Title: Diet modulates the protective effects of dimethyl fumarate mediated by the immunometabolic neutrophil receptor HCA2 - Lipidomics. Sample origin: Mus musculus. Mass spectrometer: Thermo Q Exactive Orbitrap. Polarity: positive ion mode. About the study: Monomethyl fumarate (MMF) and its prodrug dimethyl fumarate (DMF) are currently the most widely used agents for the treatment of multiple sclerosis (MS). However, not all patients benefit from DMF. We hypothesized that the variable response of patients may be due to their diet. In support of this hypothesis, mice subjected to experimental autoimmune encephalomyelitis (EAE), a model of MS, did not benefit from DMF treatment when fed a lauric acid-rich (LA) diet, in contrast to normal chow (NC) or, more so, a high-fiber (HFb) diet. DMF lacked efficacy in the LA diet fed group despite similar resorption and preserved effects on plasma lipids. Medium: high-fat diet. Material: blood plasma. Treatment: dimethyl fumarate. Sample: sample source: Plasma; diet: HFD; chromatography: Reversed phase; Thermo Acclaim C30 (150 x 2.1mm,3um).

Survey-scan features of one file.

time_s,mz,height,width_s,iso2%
172,673.768,2.2e6,10,-
172,701.696,2.0e6,18,-
172,822.265,1.9e6,15,-
172,723.709,1.5e6,10,-
172,733.963,1.5e6,16,-
172,717.794,9.6e5,8,-
172,822.767,9.2e5,12,-
172,767.151,8.8e5,13,-
174,592.333,1.0e7,13,8
174,400.339,9.2e6,12,-
174,534.292,8.0e6,22,-
174,766.982,3.5e6,12,-
174,552.341,3.1e6,10,-
174,756.226,2.9e6,13,-
174,811.257,2.6e6,10,-
174,679.182,2.4e6,10,-
174,1103.634,2.4e6,10,-
174,1017.300,2.3e6,10,-
174,528.340,2.2e6,10,-
174,608.306,2.1e6,13,-
174,1298.322,2.1e6,11,-
174,533.260,2.0e6,12,-
174,1001.956,1.9e6,13,-
174,674.437,1.9e6,10,-
174,701.445,1.7e6,16,-
174,905.567,1.7e6,13,-
174,812.014,1.6e6,16,-
174,920.241,1.6e6,8,-
174,688.443,1.6e6,10,-
174,746.477,1.4e6,16,-
174,703.118,1.3e6,10,-
174,584.307,1.2e6,10,-
174,979.620,1.0e6,12,-
174,988.620,9.2e5,12,-
174,811.009,9.0e5,10,-
174,978.943,8.6e5,8,-
174,702.201,8.0e5,10,-
177,869.879,6.7e6,30,-
177,884.554,6.7e6,27,-
177,900.569,5.1e6,17,-
177,841.197,4.7e6,30,-
177,1115.694,3.9e6,10,-
177,1081.633,3.4e6,10,-
177,972.604,3.1e6,12,-
177,744.968,3.1e6,16,-
177,1140.700,2.9e6,10,-
177,1050.652,2.6e6,8,-
177,722.956,2.1e6,16,-
177,800.001,2.1e6,18,-
177,629.741,2.1e6,13,-
177,645.087,2.1e6,10,-
177,1583.994,1.9e6,8,-
177,734.715,1.7e6,16,-
177,930.591,1.6e6,13,-
177,659.093,1.4e6,15,-
177,791.495,1.0e6,12,-
177,668.424,9.1e5,10,-
177,309.276,7.9e5,16,-
181,459.245,8.8e6,27,-
181,899.898,7.7e6,26,-
181,928.581,7.3e6,14,-
181,913.904,7.2e6,19,-
181,840.527,6.1e6,19,-
181,899.229,6.1e6,22,-
181,855.203,6.1e6,24,-
181,811.511,6.1e6,33,-
181,943.256,5.7e6,15,-
181,957.930,4.2e6,23,-
181,913.583,3.6e6,14,-
181,885.895,3.6e6,26,-
181,869.557,3.5e6,19,-
181,891.568,3.3e6,17,-
181,528.305,3.1e6,9,-
181,723.207,3.1e6,27,-
181,847.544,2.9e6,17,-
181,987.616,2.7e6,16,-
181,871.891,2.2e6,13,-
183,1029.622,9.1e6,21,32
183,1014.150,3.5e6,16,-
183,1274.310,3.3e6,18,-
183,825.531,2.6e6,15,-
183,782.494,1.9e6,30,-
186,1261.312,8.2e6,10,-
186,885.558,4.7e6,24,-
186,849.529,2.4e6,18,-
189,899.564,8.6e6,26,-
189,1509.480,8.2e6,10,-
189,496.367,8.1e6,16,-
189,811.177,5.1e6,27,-
189,796.502,2.9e6,37,-
189,805.836,1.6e6,33,-
191,856.206,3.8e6,27,-
191,1513.010,2.9e6,11,-
191,820.511,2.4e6,36,-
191,313.271,1.9e6,23,-
191,781.827,1.8e6,28,-
193,1534.992,9.7e6,14,-
193,454.290,8.3e6,11,-
193,825.852,4.1e6,33,-
193,841.532,3.4e6,28,-
193,1026.657,3.0e6,26,-
193,811.845,2.8e6,39,-
195,840.862,7.2e6,28,-
195,1561.009,5.9e6,10,-
195,511.385,5.8e6,9,-
195,796.837,4.2e6,35,-
195,1055.635,3.3e6,9,-
195,1093.711,3.1e6,13,-
195,797.171,2.8e6,26,-
195,1539.020,2.0e6,8,-
195,797.506,1.7e6,10,-
197,1081.652,4.4e6,13,-
197,1053.675,3.0e6,14,-
200,560.307,7.9e6,14,-
200,487.349,5.9e6,11,-
200,551.377,5.6e6,16,-
200,747.816,3.3e6,14,-
200,762.491,1.9e6,11,-
200,1069.189,1.8e6,11,-
200,777.501,1.6e6,14,-
200,906.078,1.5e6,17,-
200,492.305,1.2e6,16,-
200,309.276,1.2e6,35,-
203,480.305,6.6e6,11,-
203,703.791,6.5e6,17,-
203,718.466,5.4e6,17,-
203,1002.644,4.6e6,17,-
203,733.141,3.6e6,16,-
203,1024.654,3.5e6,31,-
203,1047.170,3.4e6,16,-
203,1031.696,2.4e6,14,-
203,870.522,2.3e6,14,-
203,1046.666,1.5e6,9,-
203,651.427,1.3e6,9,-
203,1107.653,8.2e5,17,-
206,674.439,9.5e6,17,-
206,689.115,8.5e6,17,-
206,958.617,7.0e6,20,-
206,980.630,5.6e6,17,-
206,562.344,3.2e6,12,-
206,826.495,3.0e6,14,-
206,848.509,2.6e6,12,-
206,804.484,2.3e6,17,-
206,857.558,2.1e6,17,-
206,817.982,1.9e6,17,-
206,839.995,1.8e6,12,-
206,879.570,1.7e6,14,-
206,892.534,1.7e6,19,-
206,835.545,1.6e6,14,-
206,773.957,1.5e6,20,-
206,782.470,1.1e6,17,-
206,624.737,8.9e5,11,-
206,612.321,8.3e5,14,-
206,900.572,3.6e5,25,-
209,936.604,1.0e7,20,-
209,480.342,8.9e6,14,-
209,570.349,7.6e6,14,-
209,884.064,1.7e6,17,-
209,862.051,1.5e6,28,-
209,813.531,1.5e6,17,-
209,796.470,1.5e6,14,-
209,511.276,1.4e6,11,-
209,374.300,1.4e6,11,-
209,586.324,1.3e6,8,-
209,352.318,1.2e6,14,-
209,751.943,9.4e5,17,-
209,502.324,9.0e5,11,-
209,928.592,9.0e5,14,-
209,760.457,6.5e5,11,-
209,950.103,5.0e5,14,-
209,595.722,4.7e5,11,-
209,787.456,4.2e5,14,-
209,335.292,4.1e5,14,-
209,740.547,3.5e5,14,-
209,629.404,3.1e5,11,-
212,601.063,7.8e6,17,-
212,598.383,1.4e6,14,-
212,791.518,1.0e6,14,-
212,610.063,7.5e5,17,-
212,542.318,6.6e5,23,-
212,1326.776,5.1e5,11,-
212,869.051,4.5e5,11,-
214,586.388,4.4e6,20,-
214,818.026,2.8e6,17,-
214,840.039,2.1e6,25,-
214,632.167,7.1e5,27,-
214,769.505,6.6e5,17,-
214,1150.670,5.5e5,17,-
214,747.492,5.5e5,14,-
214,774.959,5.4e5,17,-
214,841.543,5.1e5,11,-
214,520.315,4.1e5,11,-
214,828.599,3.5e5,11,-
217,473.261,4.1e6,14,-
217,796.012,2.7e6,14,-
217,492.341,2.2e6,11,-
217,445.266,2.0e6,14,-
217,1125.518,2.0e6,11,-
217,548.308,2.0e6,14,-
217,571.712,1.9e6,17,-
217,773.999,1.8e6,20,-
217,438.295,7.9e5,11,-
217,1097.523,7.6e5,11,-
217,557.037,7.1e5,20,-
217,1111.503,6.0e5,14,-
217,600.321,5.5e5,14,-
217,1282.748,5.3e5,20,-
217,1137.517,5.3e5,14,-
217,1148.503,3.9e5,11,-
217,725.479,3.3e5,17,-
217,846.534,2.5e5,14,-
220,782.513,9.7e6,17,-
220,760.501,5.7e6,20,-
220,738.488,3.7e6,17,-
220,614.178,1.7e6,21,-
220,657.199,9.8e5,14,-
220,751.987,9.5e5,20,-
220,684.160,8.4e5,14,-
220,1194.697,7.3e5,17,-
220,703.470,7.2e5,14,-
220,1238.724,6.9e5,20,-
220,729.974,6.9e5,14,-
220,1106.644,5.2e5,17,-
220,526.428,4.8e5,14,-
220,706.141,4.0e5,11,-
223,536.368,6.0e6,16,-
223,676.230,3.1e6,19,13
223,530.355,3.1e6,12,-
223,716.475,2.4e6,14,-
223,694.462,1.3e6,13,-
223,558.350,1.2e6,13,-
223,556.394,9.2e5,10,-
223,698.212,4.4e5,14,-
223,482.403,3.9e5,14,-
223,656.166,3.9e5,14,-
223,899.901,3.3e5,14,-
226,355.068,2.0e6,10,-
226,583.321,1.6e6,10,-
226,601.331,1.1e6,10,-
226,672.448,5.4e5,16,-
229,554.173,4.2e6,10,33
229,371.099,3.6e6,10,-
229,856.547,3.4e5,16,-
230,1139.535,9.3e6,17,-
230,428.371,4.6e6,10,-
230,650.436,3.9e6,12,-
230,1161.517,3.2e6,13,-
230,1041.679,2.2e6,24,-
230,1067.696,1.4e6,7,-
230,574.383,1.3e6,13,-
230,1163.523,8.3e5,7,-
230,913.332,6.8e5,7,-
230,672.417,6.0e5,9,-
233,614.337,2.8e6,7,-
233,760.573,1.4e6,7,-
233,564.321,1.2e6,7,-
233,1206.690,8.9e5,7,-
233,896.572,8.7e5,6,-
233,842.525,8.5e5,7,-
233,338.339,2.7e5,15,-
235,600.399,3.0e6,9,-
235,1127.669,1.5e6,7,-
235,1154.686,7.7e5,7,-
236,1137.698,8.3e6,11,-
236,808.532,3.9e6,21,-
238,524.315,6.5e6,16,-
238,1661.060,3.4e6,14,-
238,1104.708,2.1e6,18,-
238,1019.698,1.9e6,18,-
239,1085.684,8.1e6,12,39
239,1596.081,5.2e6,10,-
239,1856.257,4.2e6,9,-
239,1627.566,3.4e6,9,-
239,1058.720,2.3e6,9,-
239,261.929,1.7e6,9,-
239,1045.711,1.4e6,12,-
242,524.421,5.7e6,13,-
242,1365.386,4.2e6,10,-
242,341.302,1.9e6,21,-
242,506.377,1.0e6,13,-
245,1095.727,4.6e6,14,-
245,808.030,4.1e6,21,-
245,1103.703,3.2e6,14,-
245,1005.680,3.0e6,11,-
245,1099.692,1.4e6,18,-
246,828.600,1.5e6,6,-
246,452.392,1.3e6,6,-
246,504.302,8.7e5,8,-
246,868.593,8.7e5,8,-
249,572.365,8.0e6,8,-
249,614.337,4.9e6,9,-
249,544.335,1.1e6,9,-
249,513.293,1.0e6,6,-
249,682.325,9.6e5,8,-
249,391.340,9.4e5,8,-
251,576.400,1.7e6,8,-
251,750.311,4.0e5,6,-
251,914.337,2.9e5,6,-
252,697.527,2.9e5,6,-
252,406.328,2.3e5,53,-
252,347.314,2.3e5,5,-
254,793.624,4.4e6,8,14
254,408.307,4.1e6,8,-
254,771.642,3.8e6,6,-
254,424.280,2.5e6,8,-
254,362.301,1.5e6,8,-
254,406.291,1.2e6,8,-
254,266.171,1.2e6,8,-
254,431.382,1.2e6,8,-
254,250.176,5.4e5,8,-
254,338.340,4.0e5,23,-
254,686.539,2.6e5,6,-
254,1019.186,2.6e5,6,-
254,997.175,1.6e5,11,-
256,628.192,4.7e6,8,43
256,366.218,1.9e6,8,36
256,371.100,3.3e5,9,-
256,445.118,2.8e5,8,-
256,445.374,2.4e5,8,-
256,642.512,2.1e5,8,-
256,388.200,1.9e5,8,-
256,674.437,1.9e5,9,-
256,633.148,1.6e5,6,-
256,732.508,1.6e5,8,-
256,773.518,1.6e5,6,-
257,585.269,1.7e6,9,8
257,508.375,1.5e6,13,-
257,299.137,4.0e5,9,-
257,607.251,3.9e5,8,-
257,629.231,2.9e5,8,-
257,1130.614,2.5e5,8,-
257,651.214,2.3e5,9,-
258,573.449,5.6e5,11,-
258,530.356,2.0e5,9,-
258,746.473,1.7e5,8,-
258,664.452,1.7e5,17,-
260,613.442,4.1e5,15,-
260,440.291,3.0e5,10,-
260,375.225,2.0e5,8,-
260,732.478,1.7e5,11,-
262,560.367,4.6e6,10,5
262,532.372,1.6e6,10,29
262,501.294,9.2e5,12,-
262,473.299,4.7e5,12,-
262,576.341,4.0e5,10,-
262,707.505,3.3e5,16,-
262,554.461,2.3e5,7,-
262,828.537,2.1e5,14,-
262,608.488,1.9e5,11,-
263,431.383,1.8e6,10,-
263,489.311,1.7e6,10,-
263,511.293,1.2e6,10,-
263,466.328,7.1e5,10,-
263,874.630,5.4e5,6,-
263,520.375,5.0e5,12,-
263,469.387,3.9e5,12,-
263,491.370,3.3e5,12,-
263,521.419,3.1e5,10,-
263,564.401,3.0e5,14,-
263,602.416,2.5e5,13,-
263,810.600,2.4e5,11,-
263,920.685,1.7e5,8,-
263,527.267,1.5e5,8,-
265,793.626,6.3e6,8,14
265,771.644,4.3e6,8,14
265,362.302,1.3e6,8,-
265,896.612,1.2e6,8,-
265,266.172,9.3e5,10,-
265,710.196,5.8e5,8,39
265,536.406,5.7e5,11,-
265,334.307,3.0e5,8,-
265,809.600,2.8e5,8,-
265,876.662,2.6e5,8,-
268,832.634,3.9e5,9,-
270,678.470,1.1e6,13,13
270,584.428,3.1e5,9,-
270,468.344,1.9e5,11,-
271,788.609,5.0e5,11,-
271,628.433,2.4e5,10,-
273,744.583,5.7e5,8,-
275,562.423,5.1e5,15,-
275,456.404,3.4e5,11,-
275,672.460,2.9e5,14,-
275,503.328,2.2e5,12,-
276,700.557,5.4e5,9,-
276,328.320,2.2e5,8,-
279,971.563,7.5e5,6,-
279,656.530,6.5e5,9,-
279,525.310,1.9e5,14,-
279,629.438,1.6e5,22,-
281,955.589,1.4e6,10,-
281,727.501,7.0e5,10,-
281,698.475,5.8e5,10,-
281,577.482,5.6e5,11,-
281,705.518,4.9e5,10,-
281,694.441,3.7e5,7,-
281,584.404,2.6e5,7,-
281,741.551,1.6e5,10,-
282,546.352,5.8e6,11,5
282,950.635,1.7e6,10,20
